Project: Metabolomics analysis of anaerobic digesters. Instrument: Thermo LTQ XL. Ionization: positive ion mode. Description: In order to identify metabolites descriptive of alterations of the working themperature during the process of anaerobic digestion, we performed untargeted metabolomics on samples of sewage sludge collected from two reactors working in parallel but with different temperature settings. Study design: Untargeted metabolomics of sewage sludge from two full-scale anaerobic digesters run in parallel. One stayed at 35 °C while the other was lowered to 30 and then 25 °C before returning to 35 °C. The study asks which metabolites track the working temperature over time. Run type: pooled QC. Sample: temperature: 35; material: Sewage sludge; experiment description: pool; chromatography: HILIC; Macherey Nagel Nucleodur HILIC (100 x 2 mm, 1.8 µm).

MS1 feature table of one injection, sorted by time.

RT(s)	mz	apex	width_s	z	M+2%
663	292.959	4.6e4	32	-	-
663	269.012	2.9e4	14	-	-
663	597.173	1.3e4	10	-	-
663	590.992	1.2e4	10	-	-
664	286.118	3.6e4	5	-	-
664	106.971	2.3e4	21	-	-
664	351.008	2.2e4	10	-	-
665	222.005	2.9e4	29	-	-
665	121.974	2.0e4	32	-	-
665	123.091	2.0e4	7	-	-
665	268.935	1.8e4	13	-	-
665	194.684	1.6e4	67	-	-
666	162.950	6.4e4	54	-	-
666	426.987	4.1e4	24	-	-
666	246.951	3.6e4	45	-	-
666	156.042	2.8e4	21	-	-
666	595.197	2.1e4	13	-	-
666	464.126	1.3e4	5	-	-
667	82.026	9.1e4	24	-	-
667	269.007	6.0e4	9	-	-
667	308.087	2.7e4	24	-	-
667	310.099	2.5e4	53	-	-
667	308.105	1.8e4	8	-	-
667	82.945	4.0e4	9	-	-
667	594.204	2.5e4	17	-	-
667	106.045	2.2e4	18	-	-
668	244.954	1.1e5	57	-	-
668	494.083	9.6e4	60	-	-
668	451.150	3.0e4	31	-	-
669	390.099	1.9e5	83	-	-
669	80.948	1.5e5	38	-	-
669	128.953	5.7e4	21	-	-
669	615.183	2.7e4	50	-	-
669	64.008	2.3e4	29	-	-
670	59.060	4.1e5	14	-	-
670	65.019	1.2e5	24	-	-
670	374.963	3.0e4	24	-	-
671	344.984	8.4e4	94	-	-
671	413.085	2.9e4	52	-	-
671	269.013	2.0e4	9	-	-
672	450.649	5.8e4	18	-	-
672	325.073	4.2e4	16	-	-
672	483.622	2.9e4	5	-	-
673	391.101	2.4e4	13	-	-
674	104.107	2.4e5	3	-	-
674	412.081	2.2e5	66	-	-
674	463.625	3.4e4	36	-	-
674	508.989	2.3e4	39	-	-
674	82.945	4.3e4	12	-	-
674	74.096	2.5e4	21	-	-
674	121.974	2.4e4	4	-	-
674	353.005	1.2e4	10	-	-
675	576.086	3.6e4	44	-	-
675	122.964	3.0e4	10	-	-
675	597.173	2.3e4	9	-	-
675	308.933	1.3e4	7	-	-
675	101.071	1.1e4	9	-	-
676	287.116	1.1e5	21	-	-
676	761.018	1.2e4	8	-	-
677	268.098	4.2e4	6	-	-
677	495.086	2.8e4	25	-	-
677	186.984	1.3e4	5	-	-
677	435.008	1.2e4	7	-	-
678	443.629	1.1e4	8	-	-
678	62.060	8.9e3	8	-	-
679	530.980	2.6e4	30	-	-
679	105.009	1.3e4	10	-	-
680	203.972	3.6e4	4	-	-
680	551.355	1.4e4	22	-	-
680	328.954	1.1e4	11	-	-
681	74.096	2.6e4	9	-	-
681	375.250	2.4e4	31	-	-
681	279.159	1.3e4	10	-	-
682	186.999	7.6e4	18	-	-
682	308.101	5.8e4	6	-	-
682	104.108	3.2e4	5	-	-
682	392.095	2.1e4	33	-	-
682	173.788	1.5e4	60	-	-
683	82.944	3.3e4	6	-	-
683	170.128	1.1e4	14	-	-
684	332.074	3.4e4	36	-	-
684	507.328	3.1e4	22	-	-
684	187.004	2.3e4	21	-	-
684	391.102	2.1e4	30	-	-
684	435.249	1.1e4	9	-	-
685	287.116	1.1e5	6	-	-
685	81.987	4.5e4	14	-	-
685	122.964	3.6e4	6	-	-
686	386.072	1.9e4	13	-	-
687	88.075	5.9e4	19	-	-
687	452.635	3.8e4	17	-	-
687	510.057	2.1e4	25	-	-
687	414.077	1.7e4	25	-	-
688	60.044	3.7e5	11	-	-
688	144.927	1.6e4	11	-	-
688	450.651	5.6e4	30	-	-
688	178.125	2.4e4	19	-	-
688	595.197	2.3e4	29	-	-
688	65.012	2.2e4	24	-	-
688	288.116	2.0e4	10	-	-
688	484.123	1.9e4	10	-	-
688	277.061	1.3e4	6	-	-
689	366.975	1.2e5	53	-	-
689	82.026	5.5e4	11	-	-
689	448.978	5.2e4	24	-	-
689	165.113	3.7e4	25	-	-
689	219.017	2.7e4	39	-	-
689	371.079	2.5e4	16	-	-
689	471.612	1.7e4	18	-	-
689	242.962	1.5e4	47	-	-
689	99.360	1.1e4	8	-	-
690	204.967	4.3e4	49	-	-
690	308.089	3.0e4	22	-	-
690	524.623	2.8e4	9	-	-
690	106.971	2.7e4	19	-	-
690	453.136	2.1e4	12	-	-
690	491.608	1.4e4	10	-	-
691	309.099	2.3e5	104	-	-
691	104.988	6.2e4	11	-	-
691	286.107	2.3e4	4	-	-
691	330.061	2.0e4	20	-	-
691	64.001	1.9e4	31	-	-
691	331.073	1.6e4	15	-	-
691	107.966	1.2e4	7	-	-
692	310.092	1.3e5	111	-	-
692	325.072	7.3e4	17	-	-
692	594.203	3.1e4	16	-	-
692	123.092	2.5e4	9	-	-
693	121.969	2.1e4	39	-	-
693	288.117	1.9e4	14	-	-
694	594.205	2.9e4	47	-	-
694	268.102	2.4e4	41	-	-
694	164.029	1.4e4	5	-	-
695	286.970	2.8e4	28	-	-
695	308.105	2.4e4	18	-	-
695	453.083	1.9e4	19	-	-
695	367.978	1.8e4	13	-	-
696	428.054	4.6e4	17	-	-
696	342.931	1.5e4	13	-	-
696	178.924	1.5e4	16	-	-
697	148.060	3.6e4	20	-	-
697	277.061	1.6e4	31	-	-
697	80.993	1.1e4	5	-	-
697	173.078	1.0e4	5	-	-
698	82.026	5.3e4	26	-	-
698	186.991	4.7e4	5	-	-
698	324.076	1.5e4	6	-	-
699	122.964	6.5e4	12	-	-
699	192.024	1.8e4	11	-	-
699	530.981	1.1e4	8	-	-
700	136.940	2.2e5	12	-	-
700	262.981	1.0e5	117	-	-
700	346.051	8.3e4	56	-	-
700	366.054	3.8e4	18	-	-
700	178.125	3.4e4	19	-	-
700	388.036	1.2e4	20	-	-
700	238.045	1.2e4	6	-	-
701	180.987	6.2e4	50	-	-
701	260.928	2.9e4	39	-	-
701	220.941	1.9e4	20	-	-
701	78.955	1.7e4	36	-	-
702	609.175	6.7e4	24	1	-
702	308.102	4.7e4	11	-	-
702	382.949	2.6e4	25	-	-
702	406.072	5.4e4	32	-	-
702	308.933	1.1e4	11	-	-
702	459.137	8.5e3	10	-	-
703	460.623	1.2e4	8	-	-
703	146.094	9.5e3	10	-	-
704	165.109	3.0e4	18	-	-
704	82.945	3.0e4	8	-	-
704	202.972	1.8e4	8	-	-
704	164.947	1.6e4	8	-	-
705	285.975	2.8e4	27	-	-
705	611.171	1.5e4	33	-	-
705	464.305	1.3e4	8	-	-
706	144.927	2.6e4	6	-	-
706	327.070	1.3e4	8	-	-
706	222.152	8.9e3	9	-	-
707	218.943	1.3e5	46	-	-
707	391.284	1.3e4	11	-	-
708	195.079	3.0e5	17	-	-
708	300.946	5.7e4	47	-	-
708	104.105	1.4e4	11	-	-
709	74.096	3.8e4	25	-	-
709	286.105	1.9e4	24	-	-
709	105.007	1.5e4	18	-	-
709	286.098	1.2e4	6	-	-
709	217.061	1.3e5	12	-	-
709	239.043	4.2e4	11	-	-
709	233.035	3.7e4	16	-	-
709	156.042	2.5e4	16	-	-
709	64.008	1.5e4	30	-	-
709	201.026	1.4e4	11	-	-
710	121.974	1.5e4	22	-	-
710	408.069	8.6e3	6	-	-
711	122.964	7.3e4	40	-	-
711	212.106	4.1e4	10	-	-
711	453.136	1.2e4	7	-	-
712	138.938	3.9e4	61	-	-
712	164.106	1.6e4	11	-	-
712	218.065	1.2e4	9	-	-
713	80.947	6.2e4	26	-	-
713	76.075	2.4e4	12	-	-
713	288.117	2.1e4	26	-	-
715	136.940	3.3e5	5	-	-
715	246.950	1.3e4	8	-	-
716	594.200	2.0e4	15	-	-
716	114.091	1.8e4	21	-	-
716	122.945	1.8e4	34	-	-
716	386.073	1.6e4	7	-	-
716	62.981	1.5e4	25	-	-
716	199.038	1.4e4	19	-	-
716	464.306	1.2e4	13	-	-
716	442.961	1.1e4	7	-	-
717	104.997	1.8e4	19	-	-
717	510.056	1.6e4	19	-	-
717	153.063	1.5e4	19	-	-
717	180.894	1.4e4	22	-	-
717	59.059	1.2e4	18	-	-
717	508.990	1.0e4	9	-	-
718	286.120	4.5e4	28	-	-
718	77.071	1.1e4	11	-	-
718	76.503	8.2e3	14	-	-
719	96.922	3.8e4	8	-	-
720	269.101	1.2e4	7	-	-
720	105.110	1.2e4	5	-	-
720	458.348	1.0e4	14	-	-
721	178.924	1.3e4	20	-	-
721	308.077	9.9e3	7	-	-
722	308.101	3.9e4	14	-	-
722	308.088	2.5e4	20	-	-
722	330.059	1.1e4	16	-	-
723	286.107	5.5e4	4	-	-
723	286.106	4.1e4	18	-	-
723	101.071	2.1e4	13	-	-
723	164.106	1.9e4	13	-	-
723	433.005	1.6e4	12	-	-
723	508.331	1.2e4	6	-	-
723	391.102	9.6e3	5	-	-
723	60.045	9.5e3	6	-	-
724	288.117	2.3e4	16	-	-
724	112.895	2.0e4	36	-	-
724	360.958	2.9e4	28	-	-
724	428.054	2.7e4	34	-	-
724	341.024	9.4e3	11	-	-
725	326.067	6.2e4	28	-	-
725	203.972	2.1e4	9	-	-
725	286.098	1.7e4	9	-	-
726	148.060	1.2e4	7	-	-
727	165.109	3.7e4	19	-	-
727	268.102	2.5e4	21	-	-
728	286.125	1.2e4	19	-	-
729	166.106	3.1e4	12	-	-
729	146.094	1.1e4	27	-	-
729	331.076	1.1e4	8	-	-
729	346.163	9.7e3	7	-	-
730	98.918	1.9e4	4	-	-
730	551.354	1.9e4	7	-	-
730	324.061	1.3e4	11	-	-
730	243.287	1.0e4	10	-	-
731	76.075	2.0e4	11	-	-
731	217.062	1.6e4	7	-	-
731	471.353	1.2e4	9	-	-
731	347.053	1.1e4	5	-	-
732	81.987	6.7e4	55	-	-
732	442.960	9.4e3	12	-	-
732	265.111	1.4e4	17	-	-
732	78.955	1.4e4	23	-	-
732	368.051	1.2e4	5	-	-
732	217.104	1.2e4	10	-	-
733	201.026	1.5e4	26	-	-
733	260.928	1.4e4	25	-	-
733	62.981	1.4e4	13	-	-
733	362.025	1.0e4	11	-	-
733	277.062	1.0e4	16	-	-
733	107.966	9.0e3	4	-	-
733	392.095	8.5e3	11	-	-
733	105.109	8.3e3	5	-	-
734	308.101	4.0e4	11	-	-
734	98.919	1.4e4	11	-	-
734	391.283	1.2e4	14	-	-
736	96.921	4.9e4	27	-	-
737	158.912	1.1e4	21	-	-
737	180.894	1.0e4	8	-	-
738	269.100	1.0e4	8	-	-
739	165.109	4.7e4	10	-	-
739	286.099	1.5e4	21	-	-
739	286.107	3.4e4	10	-	-
739	82.026	3.0e4	30	-	-
739	82.945	1.7e4	24	-	-
739	166.016	9.2e3	6	-	-
739	148.060	8.1e3	4	-	-
740	697.522	2.2e4	10	1	-
741	451.149	3.2e4	17	-	-
741	121.969	1.4e4	11	-	-
741	611.173	9.5e3	6	-	-
742	593.201	1.4e5	44	-	-
742	325.073	9.8e4	39	-	-
742	595.197	2.2e4	17	-	-
742	375.250	1.1e4	12	-	-
742	384.081	9.6e3	11	-	-
742	60.045	8.6e3	8	-	-
743	212.086	3.5e4	46	-	-
743	256.973	1.6e4	10	-	-
743	464.305	1.4e4	28	-	-
743	593.702	1.2e4	10	-	-
743	420.279	9.1e3	27	-	-
743	124.095	8.7e3	19	-	-
744	288.110	1.6e5	109	-	-
744	308.087	2.1e4	34	-	-
744	214.083	1.7e4	45	-	-
744	451.647	1.5e4	44	-	-
744	324.079	1.3e4	10	-	-
744	242.961	1.2e4	14	-	-
744	384.025	1.1e4	19	-	-
745	594.203	2.6e4	19	-	-
746	104.994	2.4e4	4	-	-
746	268.098	2.3e4	9	-	-
746	368.051	1.3e4	14	-	-
746	204.967	1.3e4	7	-	-
747	346.163	1.8e4	18	-	-
747	326.067	5.7e4	27	-	-
747	601.688	1.1e4	19	-	-
747	193.142	1.1e4	5	-	-
748	96.921	5.0e4	56	-	-
748	118.086	2.6e4	33	-	-
748	324.076	1.6e4	27	-	-
748	194.687	1.0e4	10	-	-
749	450.648	6.9e4	27	2	-
749	121.969	1.8e4	5	-	-
749	610.178	1.4e4	15	-	-
749	164.115	1.3e4	7	-	-
749	261.131	1.1e4	14	-	-
749	203.972	9.4e3	13	-	-
750	269.099	1.3e4	21	-	-
750	217.104	1.3e4	4	-	-
750	205.081	1.1e4	6	-	-
751	105.995	1.8e4	11	-	-
751	473.339	1.7e4	14	-	-
752	345.170	3.1e4	25	-	-
752	64.008	1.1e4	11	-	-
753	308.101	3.5e4	11	-	-
753	294.929	1.0e4	14	-	-
753	234.917	9.1e3	11	-	-
754	165.109	6.6e4	19	-	-
754	240.015	1.6e4	9	-	-
754	601.188	1.6e4	41	-	-
754	122.945	1.2e4	31	-	-
754	82.945	1.1e4	19	-	-
754	76.076	1.0e4	6	-	-
754	326.067	6.4e4	11	-	-
754	286.106	3.3e4	35	-	-
754	306.264	1.1e4	6	-	-
755	289.112	1.8e4	45	-	-
755	286.128	1.6e4	10	-	-
755	386.073	1.3e4	49	-	-
756	146.093	1.6e4	30	-	-
756	104.995	1.6e4	11	-	-
756	610.178	1.2e4	11	-	-
757	170.128	3.5e4	58	-	-
757	164.106	3.1e4	6	-	-
758	178.125	4.6e4	43	-	-
758	219.097	1.6e4	9	-	-
760	325.073	8.6e4	21	-	-
760	64.023	9.0e3	10	-	-
761	382.028	2.4e4	33	-	-
761	508.331	1.3e4	47	-	-
761	60.057	1.0e4	10	-	-
762	268.103	3.3e4	39	-	-
762	341.024	9.5e3	20	-	-
762	344.167	2.7e5	46	-	-
762	458.635	4.1e4	17	-	-
762	364.091	3.2e4	61	-	-
763	200.023	4.0e5	35	-	-
763	81.987	6.2e4	31	-	-
763	288.117	2.8e4	19	-	-
763	217.104	1.5e4	35	-	-
763	66.149	1.3e4	4	-	-
763	362.025	1.3e4	17	-	-
763	106.971	1.1e4	5	-	-
763	194.691	1.1e4	37	-	-
763	593.704	9.6e3	7	-	-
763	142.938	9.5e3	17	-	-
764	551.354	1.8e4	12	-	-
764	311.095	1.2e4	27	-	-
764	402.047	1.1e4	27	-	-
764	286.254	8.5e3	20	-	-
764	524.305	8.0e3	14	-	-
765	80.948	2.7e4	15	-	-
765	480.279	1.4e4	13	-	-
765	151.096	1.2e4	7	-	-
766	165.109	8.1e4	5	1	-
766	258.110	1.5e4	12	-	-
766	98.918	1.4e4	7	-	-
767	288.203	1.5e4	26	-	-
767	324.077	1.5e4	25	-	-
767	66.149	1.1e4	9	-	-
767	61.047	8.2e3	6	-	-
768	326.067	6.4e4	10	-	-
